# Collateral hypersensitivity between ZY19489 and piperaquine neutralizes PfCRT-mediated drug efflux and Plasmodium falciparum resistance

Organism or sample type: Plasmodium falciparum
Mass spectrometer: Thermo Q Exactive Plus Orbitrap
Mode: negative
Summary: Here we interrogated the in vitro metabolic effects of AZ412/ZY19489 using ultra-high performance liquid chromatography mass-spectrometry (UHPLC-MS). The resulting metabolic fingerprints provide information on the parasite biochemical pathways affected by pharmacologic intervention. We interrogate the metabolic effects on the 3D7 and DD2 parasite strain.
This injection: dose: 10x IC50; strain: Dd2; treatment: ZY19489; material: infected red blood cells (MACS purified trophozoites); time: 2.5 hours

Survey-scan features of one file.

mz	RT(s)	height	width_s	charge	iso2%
497.397	1147	1.2e5	7	-	-
384.196	1147	1.1e5	11	-	-
347.211	1147	8.7e4	7	-	-
638.954	1147	7.0e4	3	-	-
409.344	1148	1.8e5	6	-	-
309.183	1148	1.8e5	8	-	-
262.145	1148	1.6e5	9	-	-
376.235	1148	1.5e5	5	-	-
336.219	1148	1.2e5	17	-	-
304.214	1148	8.0e4	5	-	-
352.190	1148	7.5e4	4	-	-
255.208	1148	3.2e5	14	1	-
457.402	1148	2.0e5	9	1	-
329.209	1148	1.2e5	13	-	-
349.287	1148	6.8e4	5	-	-
371.219	1148	6.8e4	37	-	-
250.145	1149	2.7e5	23	-	-
251.213	1149	2.6e5	5	-	-
304.192	1149	1.5e5	6	-	-
352.286	1149	9.3e4	6	-	-
333.196	1149	8.7e4	26	-	-
361.214	1149	8.1e4	40	-	-
445.188	1150	3.5e5	5	1	-
525.392	1150	2.8e5	6	1	-
308.260	1150	2.5e5	5	-	-
304.169	1150	1.7e5	11	-	-
291.185	1150	1.6e5	13	-	-
267.172	1150	1.3e5	9	-	-
322.276	1150	1.1e5	6	-	-
483.345	1150	7.1e4	14	-	-
335.211	1150	4.0e5	6	-	-
511.376	1150	2.2e5	5	1	-
393.240	1150	1.4e5	35	-	-
345.240	1150	1.4e5	20	-	-
422.365	1150	1.2e5	6	-	-
527.407	1150	1.1e5	6	-	-
357.313	1150	1.1e5	13	-	-
376.193	1150	1.0e5	4	-	-
482.386	1150	1.0e5	5	-	-
540.402	1150	9.8e4	6	-	-
362.230	1150	7.5e4	4	-	-
521.361	1150	6.6e4	5	-	-
338.271	1151	5.7e5	5	1	-
347.205	1151	4.5e5	7	-	-
291.172	1151	4.2e5	5	-	-
308.187	1151	3.4e5	32	-	-
324.181	1151	2.9e5	9	-	-
469.329	1151	1.8e5	6	-	-
337.209	1151	1.4e5	6	-	-
278.153	1151	1.4e5	6	-	-
541.387	1151	1.3e5	6	-	-
542.418	1151	1.1e5	5	-	-
498.392	1151	1.1e5	5	-	-
552.402	1151	9.2e4	5	-	-
375.197	1151	8.2e4	3	-	-
437.339	1151	6.9e4	24	-	-
610.445	1151	6.8e4	3	-	-
553.387	1151	6.2e5	4	1	-
348.219	1151	5.6e5	21	1	-
397.308	1151	3.4e5	7	1	-
250.218	1151	2.2e5	5	-	-
367.225	1151	1.6e5	27	-	-
524.408	1151	1.6e5	5	-	-
335.198	1151	1.5e5	8	-	-
609.414	1151	8.5e4	5	-	-
575.370	1151	7.6e4	4	-	-
577.434	1151	7.3e4	3	-	-
368.318	1152	6.1e5	5	1	-
416.228	1152	5.4e5	5	1	-
372.220	1152	2.9e5	5	-	-
415.231	1152	2.4e5	6	-	-
415.355	1152	2.1e5	7	1	-
621.413	1152	1.8e5	4	1	-
346.180	1152	1.6e5	5	-	-
370.235	1152	1.5e5	5	-	-
539.371	1152	1.2e5	7	-	-
593.419	1152	1.0e5	5	-	-
592.434	1152	9.4e4	4	-	-
537.355	1152	9.0e4	6	-	-
497.361	1152	8.6e4	10	-	-
444.220	1152	6.6e4	3	-	-
300.182	1152	5.1e5	14	-	-
317.201	1152	2.5e5	6	-	-
392.207	1152	2.0e5	5	-	-
591.403	1152	1.0e5	6	-	-
381.313	1152	9.4e4	8	-	-
319.198	1152	7.9e4	5	-	-
471.261	1152	7.3e4	3	-	-
306.172	1153	1.3e5	32	-	-
566.418	1153	8.1e4	5	-	-
567.403	1153	7.3e4	7	-	-
329.245	1154	4.9e5	8	1	-
935.227	1154	4.1e5	6	1	15
316.169	1154	2.2e5	13	-	-
434.311	1154	1.4e5	6	-	-
444.973	1154	1.2e5	4	-	-
402.206	1154	7.8e4	12	-	-
319.203	1154	7.8e4	20	-	-
290.153	1154	7.6e4	4	-	-
467.110	1154	7.3e4	6	-	-
318.166	1154	6.6e4	7	-	-
483.381	1154	6.5e4	6	-	-
319.216	1154	4.9e5	5	1	32
292.192	1154	2.8e5	9	-	-
254.213	1154	1.7e5	7	-	-
302.234	1154	1.6e5	6	-	-
283.239	1154	9.7e4	8	-	-
346.235	1154	7.6e4	3	-	-
337.222	1154	7.3e4	17	-	-
433.314	1154	7.2e4	3	-	-
364.250	1154	7.1e4	7	-	-
327.266	1155	1.0e5	7	-	-
252.197	1155	3.0e5	21	1	-
293.176	1155	2.1e5	5	-	-
423.360	1155	2.0e5	6	1	-
313.166	1155	1.5e5	5	-	-
356.281	1155	9.7e4	5	-	-
418.316	1156	1.8e5	5	-	-
394.294	1156	1.5e5	5	-	-
411.240	1156	1.4e5	5	-	-
361.227	1156	8.4e4	11	-	-
408.280	1156	6.9e4	3	-	-
428.314	1156	6.8e4	7	-	-
332.245	1156	5.7e5	5	1	-
346.260	1156	4.4e5	6	1	-
264.161	1156	2.5e5	21	-	-
373.313	1156	1.8e5	5	-	-
281.176	1157	3.4e5	7	1	-
395.328	1157	2.4e5	5	-	-
541.459	1157	1.2e5	5	-	-
336.196	1157	1.1e5	22	-	-
470.397	1157	8.2e4	9	-	-
526.459	1157	7.7e4	7	-	-
393.271	1157	6.9e4	3	-	-
309.255	1158	6.1e5	5	1	-
415.319	1158	4.7e5	7	1	-
385.235	1158	1.4e5	35	-	-
323.198	1158	1.2e5	42	-	-
380.209	1158	4.2e5	6	1	-
394.224	1158	2.5e5	42	-	-
391.274	1158	2.3e5	6	-	-
264.138	1158	1.6e5	5	-	-
384.313	1158	1.3e5	7	-	-
455.313	1158	1.2e5	11	-	-
409.235	1158	7.4e4	45	-	-
452.358	1158	7.4e4	6	-	-
291.208	1158	7.2e4	33	-	-
410.219	1158	7.1e4	51	-	-
330.185	1159	1.9e5	6	-	-
359.212	1159	1.4e5	10	-	-
353.209	1159	1.1e5	43	-	-
375.206	1159	9.1e4	5	-	-
332.183	1159	8.8e4	7	-	-
347.211	1159	8.2e4	8	-	-
382.297	1159	8.0e4	7	-	-
258.191	1159	6.6e4	6	-	-
302.190	1159	1.0e5	5	-	-
471.345	1159	9.6e4	6	-	-
493.365	1159	7.3e4	6	-	-
420.276	1159	7.1e4	5	-	-
301.250	1159	6.7e4	7	-	-
353.281	1160	4.8e5	8	1	-
399.251	1160	3.6e5	8	1	-
320.200	1160	1.7e5	18	-	-
509.396	1160	1.3e5	6	-	-
537.392	1160	1.3e5	6	-	-
275.187	1160	1.2e5	8	-	-
320.187	1160	1.1e5	96	-	-
269.140	1160	1.0e5	6	-	-
406.243	1160	8.6e4	9	-	-
578.418	1160	8.2e4	6	-	-
538.386	1160	7.6e4	10	-	-
522.355	1160	7.5e4	8	-	-
279.172	1160	7.4e4	38	-	-
582.413	1160	6.7e4	3	-	-
520.376	1160	6.7e4	5	-	-
323.235	1160	4.1e5	12	1	-
334.180	1160	1.8e5	10	-	-
688.951	1160	1.0e5	4	-	-
422.365	1160	1.0e5	5	-	-
521.360	1160	9.0e4	7	-	-
355.252	1160	7.5e4	5	-	-
334.240	1160	6.5e4	15	-	-
377.209	1160	6.5e4	23	-	-
541.387	1160	6.5e4	3	-	-
382.308	1161	1.7e5	5	-	-
388.227	1161	9.2e4	7	-	-
460.030	1162	4.6e5	5	-	-
317.217	1162	3.2e5	6	-	-
391.978	1162	3.0e5	5	-	-
288.218	1162	2.8e5	5	-	-
336.303	1162	2.8e5	5	-	-
316.250	1162	2.6e5	6	-	-
376.235	1162	2.2e5	6	-	-
352.190	1162	1.4e5	6	-	-
458.274	1162	1.2e5	7	-	-
459.033	1162	1.2e5	4	-	-
393.975	1162	1.1e5	4	-	-
444.054	1162	1.0e5	3	-	-
369.248	1162	9.7e4	22	-	-
296.223	1162	9.4e4	22	-	-
591.402	1162	9.4e4	5	-	-
265.145	1162	9.2e4	16	-	-
566.454	1162	7.9e4	5	-	-
582.486	1162	7.7e4	3	-	-
481.402	1162	7.5e4	5	-	-
553.386	1162	7.5e4	5	-	-
577.387	1162	7.4e4	5	-	-
402.250	1162	7.0e4	9	-	-
400.321	1162	6.7e4	4	-	-
427.318	1162	6.7e4	10	-	-
278.141	1162	6.7e4	8	-	-
357.240	1162	5.9e5	11	1	-
339.302	1162	5.3e5	7	-	-
314.234	1162	5.1e5	9	1	-
279.208	1162	3.7e5	7	1	-
285.219	1162	2.3e5	22	-	-
351.230	1162	2.0e5	34	-	-
343.225	1162	1.3e5	50	-	-
798.724	1162	1.3e5	8	2	-
304.156	1162	1.2e5	10	-	-
446.014	1162	1.2e5	3	-	-
523.412	1162	1.1e5	10	-	-
424.355	1162	1.0e5	9	-	-
390.212	1162	1.0e5	5	-	-
303.229	1162	8.6e4	4	-	-
333.196	1162	7.8e4	11	-	-
649.456	1162	7.4e4	5	-	-
385.308	1163	3.3e5	9	1	-
362.217	1163	2.2e5	8	-	-
370.188	1163	6.9e4	6	-	-
499.412	1163	6.9e4	16	-	-
286.203	1163	6.2e5	23	1	-
355.225	1163	6.1e5	11	1	-
402.212	1163	5.6e5	5	1	-
331.180	1163	4.2e5	9	-	-
311.975	1163	4.2e5	4	-	-
372.240	1163	3.1e5	17	1	-
251.177	1163	2.7e5	6	-	-
401.215	1163	2.5e5	6	-	-
418.326	1163	1.8e5	50	-	-
318.229	1163	1.7e5	12	-	-
337.214	1163	1.4e5	55	-	-
592.397	1163	1.4e5	4	-	-
367.233	1163	1.3e5	11	-	-
333.177	1163	1.3e5	9	-	-
283.203	1163	1.2e5	20	-	-
606.413	1163	1.1e5	5	-	-
361.221	1163	1.1e5	4	-	-
372.220	1163	1.1e5	5	-	-
595.397	1163	9.6e4	4	-	-
593.382	1163	8.6e4	3	-	-
607.397	1163	8.5e4	3	-	-
552.402	1163	8.5e4	4	-	-
430.204	1163	8.4e4	3	-	-
636.497	1163	8.1e4	3	-	-
323.271	1163	8.0e4	3	-	-
473.396	1163	7.9e4	11	-	-
581.418	1163	7.6e4	5	-	-
280.228	1163	7.0e4	3	-	-
594.412	1163	6.9e4	3	-	-
315.193	1164	3.3e5	5	-	-
387.243	1164	1.5e5	11	-	-
427.354	1164	1.2e5	13	-	-
415.231	1164	9.2e4	4	-	-
331.233	1164	9.2e4	22	-	-
346.180	1164	7.6e4	3	-	-
333.255	1164	7.3e4	9	-	-
457.402	1165	2.5e5	7	1	-
258.208	1165	1.9e5	6	-	-
321.255	1165	1.1e5	18	-	-
375.243	1165	6.7e4	4	-	-
366.229	1166	5.9e5	21	-	-
372.251	1166	4.4e5	6	1	-
309.171	1166	1.8e5	9	-	-
345.196	1166	1.7e5	6	-	-
467.350	1166	9.7e4	28	-	-
652.601	1166	9.5e4	3	-	-
339.266	1166	8.6e4	13	-	-
358.261	1166	7.9e4	7	-	-
414.287	1166	7.7e4	3	-	-
283.156	1166	7.6e4	5	-	-
484.376	1166	6.9e4	6	-	-
313.250	1166	4.3e5	5	1	-
313.214	1166	3.8e5	28	-	-
349.227	1166	2.7e5	5	-	-
381.240	1166	2.5e5	39	-	-
622.518	1166	1.9e5	4	-	-
455.386	1166	1.2e5	20	-	-
351.224	1166	1.1e5	3	-	-
645.461	1166	9.8e4	4	-	-
364.261	1166	9.0e4	4	-	-
360.259	1166	8.7e4	6	-	-
258.171	1166	8.6e4	9	-	-
337.209	1166	7.9e4	5	-	-
447.251	1166	6.7e4	6	-	-
318.192	1166	6.5e4	3	-	-
423.324	1167	3.9e5	10	1	-
418.316	1167	3.5e5	7	1	-
311.235	1167	2.5e5	36	1	-
373.312	1167	2.4e5	7	-	-
255.172	1167	1.1e5	9	-	-
310.239	1167	9.4e4	11	-	-
408.279	1167	7.0e4	3	-	-
411.262	1167	3.9e5	6	-	-
459.270	1167	3.4e5	5	-	-
413.339	1167	1.9e5	9	-	-
334.203	1167	1.8e5	85	-	-
458.274	1167	1.6e5	5	-	-
401.266	1167	1.2e5	21	-	-
400.282	1167	1.1e5	6	-	-
575.419	1167	1.1e5	3	-	-
337.287	1167	1.0e5	6	-	-
482.283	1167	9.8e4	5	-	-
313.166	1167	9.1e4	6	-	-
317.201	1167	8.9e4	5	-	-
251.129	1167	8.4e4	4	-	-
334.186	1167	8.2e4	3	-	-
447.287	1167	7.6e4	15	-	-
371.219	1167	7.2e4	14	-	-
702.519	1168	3.6e5	4	1	-
373.264	1168	3.5e5	5	1	32
315.266	1168	2.9e5	7	-	-
428.314	1168	2.8e5	11	1	-
697.540	1168	2.6e5	3	1	-
659.477	1168	1.9e5	5	1	-
661.565	1168	1.2e5	4	-	-
435.250	1168	9.0e4	26	-	-
279.161	1168	7.9e4	13	-	-
456.287	1168	7.8e4	2	-	-
481.286	1168	7.6e4	4	-	-
414.276	1168	6.6e4	2	-	-
394.294	1168	1.7e5	8	-	-
332.271	1168	1.6e5	6	-	-
347.211	1168	7.8e4	9	-	-
636.460	1169	2.3e5	4	1	-
623.440	1169	2.1e5	3	-	-
268.229	1169	1.6e5	6	-	-
448.327	1169	1.5e5	8	-	-
593.418	1169	1.2e5	6	-	-
369.248	1169	1.1e5	14	-	-
539.407	1169	9.6e4	3	-	-
447.330	1169	9.0e4	5	-	-
423.360	1169	8.1e4	5	-	-
625.434	1169	8.1e4	2	-	-
481.365	1169	8.0e4	11	-	-
631.481	1169	7.5e4	2	-	-
388.227	1169	6.5e4	3	-	-
595.507	1170	3.2e5	5	1	-
726.496	1170	3.0e5	5	1	-
277.145	1170	1.8e5	9	-	-
426.323	1170	1.5e5	7	-	-
404.245	1170	1.4e5	17	-	-
322.276	1170	1.4e5	9	-	-
559.376	1170	1.3e5	3	-	-
546.355	1170	1.2e5	3	-	-
580.397	1170	1.2e5	3	-	-
400.290	1170	9.8e4	23	-	-
580.434	1170	7.7e4	3	-	-
329.198	1170	7.5e4	6	-	-
509.360	1170	2.5e5	6	1	-
346.239	1170	2.3e5	7	1	-
582.486	1170	1.7e5	5	1	-
552.402	1170	1.5e5	4	-	-
690.366	1170	1.0e5	3	-	-
345.204	1170	9.3e4	5	-	-
459.203	1171	5.4e5	5	1	-
329.209	1171	5.2e5	5	1	-
293.188	1171	3.2e5	7	1	-
494.970	1171	2.9e5	5	-	-
449.174	1171	2.5e5	5	1	-
332.183	1171	1.9e5	4	-	-
496.340	1171	1.5e5	5	-	-
353.198	1171	1.2e5	3	-	-
368.292	1171	1.1e5	7	-	-
640.350	1171	1.1e5	5	-	-
293.224	1171	8.4e4	10	-	-
395.365	1171	8.3e4	16	-	-
464.303	1171	6.8e4	8	-	-
316.250	1171	5.6e5	5	1	-
409.272	1171	4.5e5	7	1	-
318.172	1171	4.2e5	9	1	-
333.219	1171	2.4e5	6	-	-
406.224	1171	2.2e5	7	-	-
330.193	1171	1.7e5	6	-	-
263.213	1171	1.5e5	5	-	-
471.381	1171	1.5e5	7	-	-
256.229	1171	1.3e5	5	-	-
396.218	1171	9.3e4	6	-	-
348.195	1171	9.2e4	15	-	-
620.429	1171	9.2e4	3	-	-
391.225	1171	8.5e4	23	-	-
376.233	1171	7.2e4	3	-	-
633.450	1171	7.0e4	2	-	-
493.365	1171	6.6e4	6	-	-
501.250	1171	6.5e4	2	-	-
389.258	1172	5.3e5	6	1	31
276.197	1172	1.8e5	6	-	-
319.203	1172	8.1e4	7	-	-
738.948	1172	8.0e4	3	-	-
